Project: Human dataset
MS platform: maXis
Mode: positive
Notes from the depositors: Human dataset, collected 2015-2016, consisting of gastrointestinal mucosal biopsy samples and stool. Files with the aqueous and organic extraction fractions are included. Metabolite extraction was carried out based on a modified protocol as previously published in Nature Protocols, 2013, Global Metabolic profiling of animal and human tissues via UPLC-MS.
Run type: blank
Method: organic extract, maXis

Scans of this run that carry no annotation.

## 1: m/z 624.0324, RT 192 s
strong (>30%): 622.0287
medium (5-30%): 477.9890 540.0055
weak (<5%): 331.9540 393.9695 415.9719 455.9865 475.9910 541.0095 558.0148 624.0307

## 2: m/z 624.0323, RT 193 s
strong (>30%): 622.0285
medium (5-30%): 477.9881 540.0049
weak (<5%): 331.9535 393.9692 413.9743 415.9700 455.9846 475.9911 541.0062 558.0148 624.0340

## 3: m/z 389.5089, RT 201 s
strong (>30%): 149.0221
medium (5-30%): 62.0868 93.0651 99.9712 106.0717 114.0977 118.0185 140.9638 148.0602 149.9187 150.0234 151.9897 158.9815 167.0301 168.0008 177.0917 195.9004 199.9890 206.9725 239.8799 247.9356 254.9740 260.0521 267.8770 272.7759 279.7769 281.8188 296.8604 301.2052 306.7815 309.9544 310.1582 311.9454 319.2617 320.7876 358.1707

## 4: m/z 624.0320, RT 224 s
strong (>30%): 622.0285
medium (5-30%): 540.0038
weak (<5%): 393.9693 413.9745 455.9846 475.9912 477.9880 541.0068 558.0135 624.0307

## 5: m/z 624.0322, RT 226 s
strong (>30%): 622.0286
medium (5-30%): 540.0046
weak (<5%): 331.9530 393.9693 455.9854 475.9909 477.9873 558.0157 624.0318

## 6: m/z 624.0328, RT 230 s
strong (>30%): 622.0282
medium (5-30%): 540.0048
weak (<5%): 331.9517 393.9679 455.9852 475.9911 477.9878 558.0150 624.0318

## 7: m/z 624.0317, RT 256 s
strong (>30%): 622.0286
medium (5-30%): 540.0045
weak (<5%): 393.9682 413.9747 455.9839 475.9909 477.9873 558.0138 624.0319

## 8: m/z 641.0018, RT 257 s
strong (>30%): 602.0201
medium (5-30%): 190.9709 211.8998 232.9237 245.9361 250.9333 294.9417 311.9484 316.8475 329.2262 330.9235 391.1942 398.1761 409.0982 412.7771 420.7958 440.8628 445.1344 457.1372 457.2817 477.9951 497.9897 515.9556 519.1527 538.0092 538.0449 540.0029 561.1243 581.7363 582.0124 586.8342 587.8940 603.0220 605.0157 630.9868 638.1724

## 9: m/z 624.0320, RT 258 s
strong (>30%): 622.0284
medium (5-30%): 540.0041
weak (<5%): 393.9688 413.9745 455.9853 475.9916 477.9871 558.0138 624.0297

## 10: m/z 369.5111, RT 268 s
strong (>30%): 229.9184 243.9338 247.9314 248.9085 254.9237 268.9262 271.9313 285.9451 287.9498 331.9521 333.9522 335.9562 355.9547

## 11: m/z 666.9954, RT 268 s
strong (>30%): 622.0265
medium (5-30%): 161.9902 269.9331 286.8457 300.9514 331.9401 352.1276 377.7864 401.3114 415.9774 425.7766 426.7205 435.7147 450.9234 451.7469 466.4659 479.6736 491.7733 505.0685 507.8040 510.9735 512.0075 540.0078 541.0253 541.7625 550.0432 580.7964 592.2875 602.0178 622.9084 623.0277 623.0770 624.0302 624.1394 645.0143 660.0235

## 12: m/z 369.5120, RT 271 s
strong (>30%): 127.8862 194.8702 229.9212 235.8725 243.9376 247.9302 269.9346 270.9675 271.9254 272.9133 287.9444 291.9383 297.9879 307.9518 311.9398 312.0185 312.9707 331.9602 355.9506

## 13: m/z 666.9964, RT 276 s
strong (>30%): 622.0284
medium (5-30%): 113.9659 148.9343 202.8887 203.8980 241.0600 269.9332 350.7824 353.9578 360.1779 368.8036 377.9333 379.8912 388.8112 393.9725 396.8799 397.7872 405.7958 434.9807 444.0192 445.2725 457.9959 458.1831 459.1400 474.8536 477.9955 504.6890 505.7971 540.0012 580.6672 602.0178 605.1669 622.1188 623.0211 623.1426 624.0353

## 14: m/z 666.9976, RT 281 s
strong (>30%): 622.0250
medium (5-30%): 136.0625 145.1022 192.9729 248.9062 261.9525 266.0056 280.0356 292.8729 309.9502 310.9974 340.9639 356.8318 359.0130 361.1856 416.0260 433.7832 475.1220 482.1281 490.2228 494.9035 501.3452 520.0021 522.9909 539.9997 540.0704 540.9957 555.2909 558.0164 586.1115 601.6706 602.0171 603.0256 612.6172 621.6472 623.0338

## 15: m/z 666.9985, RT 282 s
strong (>30%): 540.0051 622.0290
medium (5-30%): 159.0011 170.8672 192.9067 203.9490 259.9328 269.9886 331.9509 357.6997 390.7104 394.6849 402.7302 405.7756 410.8204 414.9685 444.7817 468.8817 478.9884 483.6915 494.2095 517.7374 519.6868 519.9905 523.6594 539.8630 551.7881 564.8167 582.0131 592.5729 602.0162 606.0864 622.8240 623.0305 646.9846 653.9400

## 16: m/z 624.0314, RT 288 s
strong (>30%): 622.0284
medium (5-30%): 540.0043
weak (<5%): 393.9686 413.9746 455.9840 475.9919 477.9868 558.0139 624.0319

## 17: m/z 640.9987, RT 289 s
strong (>30%): 602.0186
medium (5-30%): 125.9893 129.0216 170.9711 175.1444 191.9580 288.8117 290.9133 290.9404 340.8683 347.8843 350.7953 353.7743 354.8331 357.2073 361.2951 391.8387 400.8494 428.7923 435.3826 455.9798 460.9099 461.6826 486.9537 499.0022 519.3785 519.9962 527.6559 536.3533 541.0037 558.0190 600.9424 603.0240 619.9399 637.9692 638.0911

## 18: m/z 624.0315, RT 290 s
strong (>30%): 622.0285
medium (5-30%): 477.9872 540.0037
weak (<5%): 393.9686 455.9851 475.9910 558.0139 624.0314

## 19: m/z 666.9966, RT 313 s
strong (>30%): 540.0034 622.0237
medium (5-30%): 173.9706 188.9843 260.9208 342.0879 384.2348 414.0336 415.9611 421.0726 443.0101 461.1020 469.1658 469.7084 469.7903 475.9845 477.9786 478.9685 496.7935 534.8353 536.1371 537.9981 539.8624 540.9964 567.7067 582.0084 602.0225 603.0462 620.1777 623.0313 626.2018 626.3809 637.9858 639.0104 640.9968 641.2434

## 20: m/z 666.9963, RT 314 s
strong (>30%): 622.0248
medium (5-30%): 144.9849 145.9318 186.9595 188.0074 232.9812 238.0909 289.9362 322.9551 331.9506 332.0379 344.8103 349.9600 353.9539 364.0018 409.2627 431.7157 435.0137 436.8980 455.9973 473.9096 475.9944 478.2945 484.7282 518.0037 540.0023 541.0148 547.6449 556.6642 558.0144 560.7849 582.0169 603.0152 623.0264 638.4731 657.4674

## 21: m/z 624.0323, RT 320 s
strong (>30%): 622.0281
medium (5-30%): 540.0045
weak (<5%): 393.9683 413.9741 455.9847 475.9919 477.9873 558.0141 624.0305

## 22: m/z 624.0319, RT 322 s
strong (>30%): 622.0286
medium (5-30%): 540.0046
weak (<5%): 331.9518 393.9695 413.9751 455.9843 475.9912 477.9868 558.0153

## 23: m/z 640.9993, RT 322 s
strong (>30%): 602.0217
medium (5-30%): 125.9916 222.0297 248.9754 250.0775 271.9685 289.9346 317.0562 329.0025 335.8813 347.9258 351.9451 374.0175 374.8253 391.9887 396.9452 415.9758 435.9640 444.8366 445.9231 453.1043 455.9691 517.9260 517.9983 538.0015 540.0246 542.0020 577.9500 582.0073 582.2889 601.9539 603.0182 618.9639 619.9933 621.9661 622.0205

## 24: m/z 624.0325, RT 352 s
strong (>30%): 622.0283
medium (5-30%): 477.9869 540.0043
weak (<5%): 331.9512 393.9691 413.9748 455.9854 475.9904 558.0139 624.0319

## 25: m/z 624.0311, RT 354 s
strong (>30%): 622.0281
medium (5-30%): 540.0037
weak (<5%): 393.9677 413.9750 455.9857 475.9919 477.9872 558.0137

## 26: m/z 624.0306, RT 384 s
strong (>30%): 622.0284
medium (5-30%): 540.0049
weak (<5%): 331.9522 393.9680 413.9755 415.9698 455.9853 475.9903 477.9872 558.0131 624.0297

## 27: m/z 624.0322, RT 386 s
strong (>30%): 622.0285
medium (5-30%): 540.0047
weak (<5%): 393.9684 413.9751 415.9697 455.9867 475.9916 477.9875 558.0153 624.0325

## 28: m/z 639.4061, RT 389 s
strong (>30%): 639.4047
medium (5-30%): 104.1092 136.0998 142.0276 149.0218 184.0729 184.8863 185.0701 186.0762 213.0357 249.0727 265.1799 267.1386 274.0904 274.1167 280.1424 286.8999 295.1876 308.9819 325.2134 327.1878 328.2469 335.1267 341.2690 343.2204 353.2254 363.3009 386.1196 412.2201 425.7196 448.3232 468.7876 530.0613 541.1525 580.5336 636.4262

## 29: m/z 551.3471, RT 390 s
strong (>30%): 551.3474
medium (5-30%): 102.0558 109.0971 117.9546 125.9570 140.0669 142.0570 184.0692 184.2013 184.8899 188.9636 193.9888 216.0119 217.0650 245.0617 254.0547 266.2401 278.2167 278.9499 289.2487 289.8846 301.1375 302.1302 305.1197 321.2293 362.1730 363.9342 375.0835 376.3928 452.1064 452.1487 465.2324 475.0746 495.0041 502.3919 511.1309

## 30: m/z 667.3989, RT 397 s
strong (>30%): 622.0223 667.4012
medium (5-30%): 129.9900 130.1396 177.1630 179.0730 184.0744 201.1373 274.9796 287.1256 292.8325 300.2896 323.1306 334.2660 338.0124 339.1792 341.1696 349.2246 365.1316 365.2300 377.2616 383.2930 385.2569 415.9617 417.1666 455.9439 467.4157 469.1320 476.0459 481.3823 491.8048 552.2745 582.0214 622.1306 623.0219 664.4541

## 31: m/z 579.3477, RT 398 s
strong (>30%): 579.3478
medium (5-30%): 170.9948 181.0254 185.0728 188.0076 212.8877 236.0926 258.0394 278.2094 280.2522 282.2758 287.9480 296.2336 301.1421 302.1457 304.9595 309.1602 333.1076 344.2204 345.2464 364.9775 372.2131 377.0489 377.3465 399.0413 400.4880 407.1507 407.2105 423.0865 447.9025 492.1751 533.3523 536.3081 555.0574 559.3978 577.3732

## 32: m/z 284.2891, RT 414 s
strong (>30%): 145.0956 282.2131 284.2888
medium (5-30%): 45.9691 105.0653 107.0819 109.0987 114.0897 115.9579 117.0858 118.0708 119.0838 134.0970 135.1040 142.1608 146.1030 147.1139 153.1210 157.0303 157.0991 158.1481 171.1069 177.1216 192.8679 202.8607 210.8801 215.2348 215.8873 223.8730 227.1778 233.8922 242.2374 248.2390 251.9029 259.2027 265.1343

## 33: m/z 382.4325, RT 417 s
strong (>30%): 382.4311
medium (5-30%): 97.0994 98.0924 107.0816 130.1671 135.1168 150.1319 151.1504 152.0584 159.0767 165.0943 177.1656 187.9776 191.9941 215.2461 221.2187 224.1701 229.1197 231.2004 242.2927 250.1871 251.2005 255.0746 257.1487 272.8668 283.1238 293.0765 303.3188 314.3428 317.3137 321.3132 321.8907 336.2883 338.3318 368.1613 380.4013

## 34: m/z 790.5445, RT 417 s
strong (>30%): 184.0697 605.5381 606.5427
medium (5-30%): 107.0467 107.0857 109.1027 141.1611 142.1156 152.9617 161.0912 185.0802 190.1203 227.1711 247.2328 249.2573 265.2421 265.2925 267.2631 268.2795 284.8091 306.9019 339.2824 340.2843 350.3198 352.2713 353.2785 369.1345 473.2500 499.8130 525.3275 603.5158 604.3959 607.5413 607.6255 647.6240 648.6224

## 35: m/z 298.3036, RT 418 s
strong (>30%): 298.3039
medium (5-30%): 102.0893 103.0940 121.0984 123.1258 124.0805 126.9778 131.0848 133.0058 133.0975 141.0629 142.9983 149.0947 162.9177 167.1360 169.0792 174.0599 174.0861 180.0830 182.0671 183.1927 192.8735 200.1093 214.0926 214.1392 217.8786 225.1561 243.1348 253.0751 255.2078 256.1040 257.2473 261.2543 263.3049 269.2207 280.2867

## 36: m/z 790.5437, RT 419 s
strong (>30%): 184.0677 605.5370 606.5429
medium (5-30%): 109.1029 145.1432 147.9054 153.0821 155.0039 155.1747 164.1480 185.0714 265.2482 267.2651 301.1277 329.2103 339.2803 341.2904 352.2749 353.2910 354.2838 357.1534 369.9749 390.1196 396.3436 410.1097 448.2574 463.1209 470.0680 508.3589 581.5164 603.5176 604.5294 605.6151 607.5383 647.6207 751.4083

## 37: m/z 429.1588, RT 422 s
strong (>30%): 85.0172 111.0421 121.9706 136.0745 137.1293 138.1320 142.9983 143.9984 144.9804 146.0210 163.0725 177.0888 190.9955 203.0444 217.0275 247.1309 255.0491 255.1348 270.9263 271.0703 305.0832 327.2585 348.1725 367.1968 383.2443 386.2308 401.3614 414.9059 415.1393 415.7931 416.1461 417.1480 426.3777 427.2975 427.3304 429.1528

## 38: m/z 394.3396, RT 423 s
strong (>30%): 394.3401
medium (5-30%): 134.0937 158.9972 160.9910 184.9783 199.0152 201.1606 237.8925 323.2458 333.1550 334.1607 349.2228
weak (<5%): 106.0622 135.1054 136.0984 149.0154 149.0542 170.9898 174.9825 176.9812 177.0897 183.0322 184.0704 188.0738 193.0126 202.9944 203.0256 221.8854 244.1289 299.1251 322.2488 323.3202 324.2645 330.2335 331.1589 350.7828

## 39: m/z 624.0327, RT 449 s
strong (>30%): 622.0284
medium (5-30%): 477.9875 540.0048
weak (<5%): 393.9680 413.9736 415.9714 455.9857 475.9921 558.0142 624.0351

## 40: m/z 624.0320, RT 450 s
strong (>30%): 622.0281
medium (5-30%): 477.9886 540.0043
weak (<5%): 331.9519 393.9688 413.9752 455.9854 475.9919 558.0156 624.0323
